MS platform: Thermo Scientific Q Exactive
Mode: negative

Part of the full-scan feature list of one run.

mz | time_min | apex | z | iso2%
161.046 | 5.17 | 8.7e4 | - | -
179.056 | 5.17 | 7.8e4 | - | -
222.047 | 5.17 | 7.7e4 | - | -
243.082 | 5.17 | 6.1e4 | - | -
145.087 | 5.17 | 6.0e4 | - | -
221.801 | 5.17 | 6.0e4 | - | -
223.798 | 5.17 | 5.3e4 | - | -
373.126 | 5.17 | 5.3e4 | - | -
102.020 | 5.17 | 5.1e4 | - | -
352.046 | 5.17 | 4.9e4 | - | -
288.054 | 5.17 | 4.6e4 | - | -
212.835 | 5.17 | 3.9e4 | - | -
219.037 | 5.17 | 3.8e4 | - | -
214.833 | 5.17 | 3.6e4 | - | -
193.062 | 5.17 | 3.5e4 | - | -
231.082 | 5.17 | 3.2e4 | - | -
76.039 | 5.17 | 3.1e4 | - | -
108.030 | 5.17 | 3.1e4 | - | -
143.023 | 5.18 | 1.6e5 | - | -
175.061 | 5.18 | 1.3e5 | - | -
118.970 | 5.18 | 1.3e5 | - | -
96.970 | 5.18 | 1.2e5 | - | -
381.150 | 5.18 | 7.7e4 | - | -
195.077 | 5.18 | 7.4e4 | - | -
215.033 | 5.18 | 3.6e4 | - | -
315.181 | 5.18 | 3.2e4 | - | -
195.051 | 5.19 | 2.4e5 | - | -
75.000 | 5.19 | 9.4e4 | - | -
131.045 | 5.19 | 9.0e4 | - | -
105.019 | 5.19 | 5.8e4 | - | -
83.049 | 5.19 | 5.4e4 | - | -
86.025 | 5.19 | 3.9e4 | - | -
416.142 | 5.19 | 3.7e4 | - | -
227.129 | 5.19 | 3.7e4 | - | -
564.233 | 5.19 | 3.6e4 | - | -
120.057 | 5.19 | 3.6e4 | - | -
158.939 | 5.20 | 2.5e5 | - | -
327.100 | 5.20 | 1.8e5 | - | -
185.156 | 5.20 | 1.0e5 | - | -
147.030 | 5.20 | 9.7e4 | - | -
217.108 | 5.20 | 7.9e4 | - | -
248.197 | 5.20 | 5.9e4 | - | -
267.999 | 5.20 | 5.8e4 | - | -
148.052 | 5.20 | 5.1e4 | - | -
197.808 | 5.20 | 5.1e4 | - | -
183.069 | 5.20 | 4.4e4 | - | -
195.811 | 5.20 | 4.2e4 | - | -
83.050 | 5.20 | 4.1e4 | - | -
144.012 | 5.20 | 4.0e4 | - | -
160.842 | 5.20 | 3.7e4 | - | -
287.150 | 5.20 | 3.3e4 | - | -
249.069 | 5.20 | 3.2e4 | - | -
106.987 | 5.20 | 3.1e4 | - | -
185.046 | 5.20 | 3.0e4 | - | -
219.124 | 5.20 | 3.0e4 | - | -
172.106 | 5.20 | 3.0e4 | - | -
114.936 | 5.21 | 2.7e5 | - | -
475.133 | 5.21 | 7.2e4 | - | -
210.076 | 5.21 | 6.1e4 | - | -
242.052 | 5.21 | 5.9e4 | - | -
189.077 | 5.21 | 5.7e4 | - | -
285.001 | 5.21 | 5.2e4 | - | -
409.103 | 5.21 | 5.1e4 | - | -
331.097 | 5.21 | 3.9e4 | - | -
227.093 | 5.21 | 3.1e4 | - | -
244.974 | 5.21 | 2.9e4 | - | -
100.023 | 5.21 | 2.9e4 | - | -
168.030 | 5.21 | 2.9e4 | - | -
253.086 | 5.22 | 8.0e4 | - | -
159.103 | 5.22 | 5.4e4 | - | -
387.026 | 5.22 | 5.2e4 | - | -
91.031 | 5.22 | 5.0e4 | - | -
192.958 | 5.22 | 4.2e4 | - | -
163.908 | 5.22 | 4.0e4 | - | -
92.063 | 5.22 | 3.9e4 | - | -
132.917 | 5.22 | 3.3e4 | - | -
145.014 | 5.23 | 8.7e4 | - | -
83.049 | 5.23 | 7.1e4 | - | -
130.051 | 5.23 | 6.9e4 | - | -
94.972 | 5.23 | 5.8e4 | - | -
84.022 | 5.23 | 3.7e4 | - | -
144.030 | 5.23 | 3.5e4 | - | -
127.015 | 5.23 | 3.2e4 | - | -
132.013 | 5.23 | 3.0e4 | - | -
153.017 | 5.23 | 2.9e4 | - | -
157.006 | 5.23 | 2.9e4 | - | -
251.071 | 5.24 | 9.8e4 | - | -
183.061 | 5.24 | 9.2e4 | - | -
124.906 | 5.24 | 8.8e4 | - | -
349.082 | 5.24 | 3.9e4 | - | -
216.099 | 5.24 | 3.2e4 | - | -
278.133 | 5.24 | 3.0e4 | - | -
103.004 | 5.25 | 3.2e5 | - | -
83.001 | 5.25 | 7.0e4 | - | -
123.858 | 5.25 | 5.5e4 | - | -
125.018 | 5.25 | 4.5e4 | - | -
76.012 | 5.25 | 2.9e4 | - | -
77.015 | 5.26 | 5.0e4 | - | -
96.009 | 5.26 | 3.3e4 | - | -
116.035 | 5.27 | 1.0e5 | - | -
